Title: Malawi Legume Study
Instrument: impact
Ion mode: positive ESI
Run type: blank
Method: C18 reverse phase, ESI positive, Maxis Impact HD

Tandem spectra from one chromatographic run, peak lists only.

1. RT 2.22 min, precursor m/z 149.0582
INTENSE [over 33%]: 149.060
MODERATE [8 to 33%]: 105.034 88.015
FAINT [up to 8%]: 130.087

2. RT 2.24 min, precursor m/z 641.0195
INTENSE [over 33%]: 602.023
MODERATE [8 to 33%]: 540.001 542.015 506.715 294.941 622.032 393.968 512.983 577.973 569.510 191.955 562.012 406.014 485.036 520.007 288.921 398.221 485.899

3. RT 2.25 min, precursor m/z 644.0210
INTENSE [over 33%]: 641.004 641.512 602.027
MODERATE [8 to 33%]: 642.017 603.019 622.026 596.702 498.008 561.998 599.972 273.959 331.202 315.805
FAINT [up to 8%]: 248.983 639.563 227.922 508.543 171.954

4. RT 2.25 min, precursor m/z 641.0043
INTENSE [over 33%]: 641.002 602.025
MODERATE [8 to 33%]: 455.978 371.971 247.934 639.309 311.943 427.336 456.451 413.301 277.025 373.972 627.961 477.992 271.923
FAINT [up to 8%]: 503.172 535.216 241.923

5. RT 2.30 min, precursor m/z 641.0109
INTENSE [over 33%]: 602.021
MODERATE [8 to 33%]: 582.021 379.921 228.008 393.974 637.939 603.033 622.038 267.951 639.457 362.140 247.939 538.001 372.215 419.093 542.006 470.009 601.899

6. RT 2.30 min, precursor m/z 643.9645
INTENSE [over 33%]: 641.013 602.026 641.505 603.029
MODERATE [8 to 33%]: 518.003 622.018 582.029 213.053 473.905 266.084 499.010 521.994 369.208 439.981 571.437 640.948 641.675 477.985

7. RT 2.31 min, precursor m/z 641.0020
INTENSE [over 33%]: 640.999 602.020
MODERATE [8 to 33%]: 540.005 603.025 413.983 582.013 245.999 287.063 603.190 342.866 317.877 518.007 538.025 417.946 267.963 331.975 418.037 559.145

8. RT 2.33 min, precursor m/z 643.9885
INTENSE [over 33%]: 641.008 602.027
MODERATE [8 to 33%]: 641.504 582.021 603.023 248.107 602.954 503.963 601.962 280.997 341.000 443.227 522.011 331.953 619.956 641.747 282.935 527.127

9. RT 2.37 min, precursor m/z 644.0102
INTENSE [over 33%]: 644.011
MODERATE [8 to 33%]: 641.000 602.027 641.507
FAINT [up to 8%]: 640.843 455.987 582.024 622.961 625.944 229.922 247.904 619.725 398.123 460.061 413.060 476.513 227.960 332.952

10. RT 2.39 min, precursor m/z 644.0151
INTENSE [over 33%]: 644.010
MODERATE [8 to 33%]: 641.009
FAINT [up to 8%]: 602.025 641.510 642.011 480.013 582.008 540.002 536.848 303.977 465.477 435.987 231.945 585.251 328.034 404.877 640.906 474.716

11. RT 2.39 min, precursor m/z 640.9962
INTENSE [over 33%]: 602.020
MODERATE [8 to 33%]: 603.015 518.000 540.012 247.944 289.915 599.720 385.060 165.064 336.962 582.017 579.951 157.028 351.968 634.388 274.939 317.997 371.965

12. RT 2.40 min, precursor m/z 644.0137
INTENSE [over 33%]: 644.011
MODERATE [8 to 33%]: 641.005 602.026
FAINT [up to 8%]: 641.500 603.020 642.009 476.975 595.219 633.286 542.006 504.857 476.009 257.894 424.894 641.705 393.974 152.028 429.090

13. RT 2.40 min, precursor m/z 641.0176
INTENSE [over 33%]: 602.019 562.019 393.969 455.995 539.859
MODERATE [8 to 33%]: 287.955 263.054 370.718 506.078 603.031 610.617 491.123 142.003 374.861 412.481 522.888 599.946 285.951

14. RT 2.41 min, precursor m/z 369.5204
INTENSE [over 33%]: 247.929 297.988 330.668 278.890 304.823 223.065 109.104 321.936 234.919 208.921 267.943 336.938 196.919 270.917 367.138
MODERATE [8 to 33%]: 255.975 165.996 182.973

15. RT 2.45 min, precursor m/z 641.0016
INTENSE [over 33%]: 640.998 602.020
MODERATE [8 to 33%]: 582.018 191.958 449.396 604.046 415.701 455.998 471.477 602.070 405.113 542.941 603.055 617.983 311.941 470.049 541.990 270.017

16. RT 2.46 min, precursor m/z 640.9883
INTENSE [over 33%]: 602.022
MODERATE [8 to 33%]: 246.922 435.990 639.309 582.018 371.972 537.502 411.953 102.055 435.905 341.274 355.215 500.965 518.000 311.940 333.029 622.028 617.580

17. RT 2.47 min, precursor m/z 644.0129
INTENSE [over 33%]: 644.010
MODERATE [8 to 33%]: 641.006 602.018
FAINT [up to 8%]: 641.504 603.024 562.006 518.001 212.974 641.450 474.424 637.978 603.113 308.004 310.047 449.135 511.276 562.541 632.178

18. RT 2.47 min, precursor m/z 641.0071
INTENSE [over 33%]: 641.004 602.023
MODERATE [8 to 33%]: 617.977 266.932 437.984 415.941 553.912 136.067 365.125 312.923 423.925 254.930 311.947 428.088 581.982 274.941 373.192 434.757

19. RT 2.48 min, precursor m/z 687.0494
INTENSE [over 33%]: 622.024 386.029 641.026 641.513 377.021
MODERATE [8 to 33%]: 623.036 490.890 376.463 149.012 377.147 603.031 650.014 602.019 161.011 188.016 269.938 616.662 657.983

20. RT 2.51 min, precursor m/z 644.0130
INTENSE [over 33%]: 644.011
MODERATE [8 to 33%]: 641.007 602.023
FAINT [up to 8%]: 642.004 311.944 582.027 606.756 413.884 602.085 325.861 503.232 632.659 317.987 113.055 227.958 329.227 418.832 517.997

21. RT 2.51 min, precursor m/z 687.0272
INTENSE [over 33%]: 622.023 377.020 641.002 397.035
MODERATE [8 to 33%]: 677.986 582.020 667.999 623.035 287.948 641.506 207.961 430.886 540.012 627.983 268.700 280.851 289.932 529.640

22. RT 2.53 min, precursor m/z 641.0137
INTENSE [over 33%]: 602.021
MODERATE [8 to 33%]: 337.200 538.012 582.020 191.947 311.991 503.247 237.005 248.980 365.990 637.971 479.998 480.855 584.154 498.870 275.989 553.831 310.979

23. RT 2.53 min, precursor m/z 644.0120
INTENSE [over 33%]: 644.011
MODERATE [8 to 33%]: 641.006 602.026 641.502
FAINT [up to 8%]: 518.006 639.963 373.961 582.008 617.953 607.446 331.106 204.979 600.716 637.964 166.124 198.090 333.676 246.915

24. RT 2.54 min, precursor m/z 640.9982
INTENSE [over 33%]: 641.007
MODERATE [8 to 33%]: 602.019 622.024 518.016 455.981 582.513 623.022 485.074 579.540 585.083 596.947 150.061
FAINT [up to 8%]: 149.065 353.961 372.026 570.770 540.010 174.125

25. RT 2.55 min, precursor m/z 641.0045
INTENSE [over 33%]: 641.006 602.027
MODERATE [8 to 33%]: 601.980 603.034 602.143 298.150 328.008 562.020 369.071 617.967 247.930 484.319 548.583 633.264 393.199 470.308
FAINT [up to 8%]: 637.972 368.961

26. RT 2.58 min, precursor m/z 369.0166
INTENSE [over 33%]: 339.222 247.932 340.219 338.712 358.022 360.012 319.000 350.012 327.996 133.103 186.968 92.091 237.962 296.915 145.024 244.923 317.209 352.024

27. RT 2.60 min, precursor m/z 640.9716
INTENSE [over 33%]: 602.016 518.013
MODERATE [8 to 33%]: 538.030 339.215 582.019 540.009 549.930 603.023 455.979 559.183 520.024 136.063 330.945 479.005 248.929 498.008 243.940 338.968

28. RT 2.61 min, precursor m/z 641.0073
INTENSE [over 33%]: 641.005
MODERATE [8 to 33%]: 602.021
FAINT [up to 8%]: 539.030 542.002 529.092 562.007 212.914 539.995 248.043 526.146 157.059 438.830 232.922 506.952 519.998 574.148 496.433 290.930

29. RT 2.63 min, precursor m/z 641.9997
INTENSE [over 33%]: 602.027
MODERATE [8 to 33%]: 582.017 517.998 518.033 622.412 215.024 633.634 591.638 389.986 622.023 621.983 333.251 617.992 339.185 468.882 494.823 539.018 289.894

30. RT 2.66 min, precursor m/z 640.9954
INTENSE [over 33%]: 641.003 602.020
MODERATE [8 to 33%]: 582.018 622.022 520.003 517.999 455.985 637.984 442.783 637.528 244.982 477.981 315.956 195.023 215.089 561.930 333.974
FAINT [up to 8%]: 571.123

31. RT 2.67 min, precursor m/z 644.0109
INTENSE [over 33%]: 644.012
MODERATE [8 to 33%]: 641.003 602.025
FAINT [up to 8%]: 641.494 637.960 622.031 603.021 584.364 540.017 294.156 499.112 582.014 355.964 393.969 462.190 256.322 577.990 334.943

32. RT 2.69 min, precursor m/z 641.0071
INTENSE [over 33%]: 641.002 602.025
MODERATE [8 to 33%]: 582.025 413.982 637.981
FAINT [up to 8%]: 244.931 88.947 538.015 623.054 455.994 352.811 373.962 385.940 609.339 610.981 337.204 332.992 376.908

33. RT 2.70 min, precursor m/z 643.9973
INTENSE [over 33%]: 602.026 641.010 603.028 640.938 641.505
MODERATE [8 to 33%]: 582.014 641.206 168.001 365.034 427.952 540.005 557.952 606.304 248.035 158.972 542.003 154.934 310.802

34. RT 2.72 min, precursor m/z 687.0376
INTENSE [over 33%]: 622.028 640.990 377.020
MODERATE [8 to 33%]: 641.605 641.511 376.379 507.405 677.993 667.002 149.011 621.893 379.960 131.002 267.953 602.031 249.191 623.023 371.159

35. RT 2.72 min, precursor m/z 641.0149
INTENSE [over 33%]: 602.018
MODERATE [8 to 33%]: 637.959 311.946 582.003 499.050 520.004 573.452 149.058 246.920 540.017 341.105 225.948 616.827 622.091 350.933 635.974 638.533 292.134

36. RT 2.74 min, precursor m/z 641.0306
INTENSE [over 33%]: 602.014 243.942 523.976 457.988 518.003 639.075
MODERATE [8 to 33%]: 313.057 308.968 130.966 511.474 579.457 540.005 558.321 374.947 433.935 602.266 143.047 260.974

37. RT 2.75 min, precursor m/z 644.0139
INTENSE [over 33%]: 644.013
MODERATE [8 to 33%]: 641.003 602.022
FAINT [up to 8%]: 641.497 641.999 542.001 479.984 371.983 604.029 390.185 452.924 465.978 478.852 641.801 603.019 613.846 373.969 601.743

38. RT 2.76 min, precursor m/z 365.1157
INTENSE [over 33%]: 295.217 105.073 241.146 320.002 294.991 345.143 357.230 114.040 342.163 359.245 239.129 249.017 303.884 246.118 249.979 86.099 109.099 132.989

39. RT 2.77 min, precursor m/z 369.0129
INTENSE [over 33%]: 339.228 229.924 349.013 358.004 243.950 320.739 274.940 360.943 291.940 359.251 341.236 351.985 255.122 218.854 352.890 285.996 350.007 287.954

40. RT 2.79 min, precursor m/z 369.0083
INTENSE [over 33%]: 349.006 369.010 338.001 338.996 348.652 338.229 329.962 348.686 318.003 335.008 249.964 339.222 122.995 81.074 205.197 201.977 243.945 267.902

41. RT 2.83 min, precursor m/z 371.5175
INTENSE [over 33%]: 349.005 360.009 358.008 319.168 339.004
MODERATE [8 to 33%]: 247.938 229.922 297.994 348.003 304.005 271.929 361.708 214.959 120.975 311.951 348.751 308.991 318.929

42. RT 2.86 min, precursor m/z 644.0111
INTENSE [over 33%]: 644.013
MODERATE [8 to 33%]: 602.019 641.002 641.506
FAINT [up to 8%]: 562.008 616.907 244.936 622.047 609.323 280.163 597.964 425.419 545.124 288.930 246.929 480.993 487.453 290.926

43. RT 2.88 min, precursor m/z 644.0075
INTENSE [over 33%]: 644.009
MODERATE [8 to 33%]: 641.007 602.021 641.501
FAINT [up to 8%]: 566.111 391.065 507.164 524.948 641.317 642.012 254.000 622.025 509.714 617.835 553.924 364.944 540.002 183.954

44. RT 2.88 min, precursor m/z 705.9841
INTENSE [over 33%]: 644.017 705.975
MODERATE [8 to 33%]: 645.012 622.049 622.013 697.990 82.952 363.040 356.222 555.024 603.040 624.815 634.341
FAINT [up to 8%]: 439.001 622.494 337.202 340.686 465.133

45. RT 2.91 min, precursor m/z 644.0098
INTENSE [over 33%]: 644.010
MODERATE [8 to 33%]: 641.003 641.506 602.022
FAINT [up to 8%]: 641.997 639.955 474.120 250.940 518.018 617.974 258.011 470.389 226.972 290.933 357.146 582.024 136.073 409.819

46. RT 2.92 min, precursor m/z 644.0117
INTENSE [over 33%]: 644.009
MODERATE [8 to 33%]: 641.009 602.029 641.503
FAINT [up to 8%]: 521.992 640.353 603.017 511.567 257.100 642.502 435.986 292.208 582.016 265.966 414.058 518.007 313.949 640.574

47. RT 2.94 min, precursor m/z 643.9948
INTENSE [over 33%]: 641.007 602.019
MODERATE [8 to 33%]: 641.510 518.004 622.025 338.218 433.451 86.101 582.031 599.981 266.930 467.014 575.612 374.961 491.012 507.227 311.892 346.056

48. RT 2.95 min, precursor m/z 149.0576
INTENSE [over 33%]: 149.060 105.034
MODERATE [8 to 33%]: 132.005
FAINT [up to 8%]: 126.998 97.990 122.020 102.054 133.014

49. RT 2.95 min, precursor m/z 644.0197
INTENSE [over 33%]: 641.004 602.018
MODERATE [8 to 33%]: 641.511 641.998 373.960 631.011 351.966 640.939 339.215 521.990 518.885 582.001 250.926 603.033 519.003 455.991 477.991 601.045

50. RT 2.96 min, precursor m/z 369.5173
INTENSE [over 33%]: 247.933 269.940 359.996 276.721 192.987 246.926 161.062 323.082 323.216 358.018 313.014 91.053 349.147
MODERATE [8 to 33%]: 288.718 229.916 247.049 191.006 197.012

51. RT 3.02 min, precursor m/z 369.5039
INTENSE [over 33%]: 349.013 360.003 247.930 287.951 118.982 348.191 288.994 304.694 339.219 357.965 245.933
MODERATE [8 to 33%]: 183.153 246.916 355.956 168.973 201.979 209.091 319.000

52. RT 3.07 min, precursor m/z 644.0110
INTENSE [over 33%]: 644.012
MODERATE [8 to 33%]: 641.007 602.022 641.504
FAINT [up to 8%]: 125.992 582.017 641.326 311.944 518.003 274.991 640.929 286.947 403.108 455.990 642.016 291.879 417.966 607.191

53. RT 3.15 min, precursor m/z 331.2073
INTENSE [over 33%]: 331.209 149.061
FAINT [up to 8%]: 227.115 151.095 245.071 329.188 275.953 222.938 105.033 158.039 201.124 210.960 227.040 296.039 142.982 269.066 277.107 303.191

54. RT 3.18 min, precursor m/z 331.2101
INTENSE [over 33%]: 331.210 149.059
MODERATE [8 to 33%]: 329.199 150.065 149.039 105.034 133.090 136.079
FAINT [up to 8%]: 107.091 288.128 141.013 256.943 265.990 185.125 149.130 297.179 259.284 191.027

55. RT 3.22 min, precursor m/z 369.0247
INTENSE [over 33%]: 349.009 360.012 147.110 357.964 298.708
MODERATE [8 to 33%]: 156.031 358.010 88.035 365.890 117.057 246.183 337.996 233.008 326.039 338.743 140.067 328.662 330.009

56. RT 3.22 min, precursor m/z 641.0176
INTENSE [over 33%]: 602.021 231.869 264.947 573.264 590.313 288.980 138.988 518.035 181.008 596.454 140.994 310.989 532.000 542.893 212.931
MODERATE [8 to 33%]: 247.030 269.940 456.004

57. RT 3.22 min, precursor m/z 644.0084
INTENSE [over 33%]: 644.014
MODERATE [8 to 33%]: 602.020 641.009 641.503 503.821 223.986 248.981
FAINT [up to 8%]: 130.100 287.044 215.111 247.933 296.952 309.080 603.027 540.001 581.103 641.682 183.987

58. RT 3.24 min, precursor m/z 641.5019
INTENSE [over 33%]: 602.024 637.976
MODERATE [8 to 33%]: 562.001 167.942 221.099 336.947 266.926 519.983 542.017 583.523 520.153 582.020 502.940 528.885 479.013 501.061 601.955 272.881

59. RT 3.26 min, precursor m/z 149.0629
INTENSE [over 33%]: 149.060
MODERATE [8 to 33%]: 105.032
FAINT [up to 8%]: 110.008 97.990 146.960

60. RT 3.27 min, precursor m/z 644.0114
INTENSE [over 33%]: 644.012
MODERATE [8 to 33%]: 641.005 602.025 641.509
FAINT [up to 8%]: 120.082 601.975 86.094 582.012 354.065 622.035 642.025 520.006 206.970 342.945 376.998 603.021 184.113 571.539

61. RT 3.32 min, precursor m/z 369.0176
INTENSE [over 33%]: 247.920 338.010 349.015 229.921 289.945 254.947 86.098 309.950 301.350 349.254 166.088 212.919 328.369 207.988 177.004 350.012 117.022 339.025

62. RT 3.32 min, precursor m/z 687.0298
INTENSE [over 33%]: 622.024 641.005
MODERATE [8 to 33%]: 267.948 602.025 520.996 281.178 385.933 435.054 579.947 636.348 234.991 639.136 131.004 290.246 226.976 551.734 650.477 112.992

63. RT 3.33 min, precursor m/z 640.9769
INTENSE [over 33%]: 602.021 337.207 582.003 597.977 378.949 166.055
MODERATE [8 to 33%]: 95.053 522.936 278.920 602.664 287.948 313.026 516.928 461.210 212.910 217.086 318.729 224.952

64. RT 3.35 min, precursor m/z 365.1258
INTENSE [over 33%]: 313.113 251.079 202.011 337.207 305.172 287.080 355.211 117.093 176.935 285.059 191.014 363.220 84.045 85.027 313.375 320.751 347.103 228.931

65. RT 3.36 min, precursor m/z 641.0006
INTENSE [over 33%]: 641.008 602.015 582.026
MODERATE [8 to 33%]: 338.978 518.010 498.022 271.008 603.038 268.977 337.216 350.977 455.978 538.008 457.990 208.032 235.991 347.067 486.142

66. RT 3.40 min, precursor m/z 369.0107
INTENSE [over 33%]: 367.130 349.002 358.009 167.946 296.936 338.004 360.012 330.014 294.215 177.134 337.022 247.931 253.953 254.930 327.771 138.970 153.099 297.994

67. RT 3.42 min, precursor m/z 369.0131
INTENSE [over 33%]: 247.929 243.939 229.918 149.946 208.052 362.871 278.972 367.142 248.931 318.993 147.938
MODERATE [8 to 33%]: 346.824 225.103 361.190 84.044 267.051 311.942 358.005

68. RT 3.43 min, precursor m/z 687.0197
INTENSE [over 33%]: 622.032 641.013 377.018 568.470 231.069 679.367
MODERATE [8 to 33%]: 667.003 602.024 471.256 209.976 455.986 679.130 623.035 155.087 348.088 599.025 601.079 685.390

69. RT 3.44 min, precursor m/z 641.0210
INTENSE [over 33%]: 602.025 603.008 274.835 561.996
MODERATE [8 to 33%]: 540.067 247.935 635.110 329.972 339.221 415.979 433.002 510.299 290.005 298.975 357.662 451.652 222.067 247.956

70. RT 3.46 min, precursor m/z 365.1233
INTENSE [over 33%]: 362.841 307.212 197.015 362.247 128.106 337.197 340.188 205.082 253.809 266.115 327.886 136.072 250.979 359.259 339.214
MODERATE [8 to 33%]: 177.017 251.155

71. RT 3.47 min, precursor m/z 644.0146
INTENSE [over 33%]: 644.012
MODERATE [8 to 33%]: 641.001 641.501
FAINT [up to 8%]: 602.017 254.930 544.495 623.038 337.080 520.475 622.039 184.089 642.001 203.052 641.157 512.556 436.107 459.977 641.253

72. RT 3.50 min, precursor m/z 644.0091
INTENSE [over 33%]: 644.011
MODERATE [8 to 33%]: 641.005 641.502
FAINT [up to 8%]: 602.017 622.052 565.642 603.010 497.219 373.973 388.022 447.964 521.991 642.008 320.982 439.801 464.453 639.539 642.140

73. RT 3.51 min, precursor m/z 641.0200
INTENSE [over 33%]: 602.030 562.001 603.008 148.873 411.506 289.793 420.237 583.022 519.999 289.941 636.725 254.926 362.996 582.029 601.942
MODERATE [8 to 33%]: 485.045 215.029 247.924

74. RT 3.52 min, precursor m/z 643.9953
INTENSE [over 33%]: 641.004 641.505 602.025
MODERATE [8 to 33%]: 518.005 641.233 258.949 560.479 593.210 216.956 561.714 641.353 295.071 562.148 603.013
FAINT [up to 8%]: 230.969 284.922 336.982 465.450
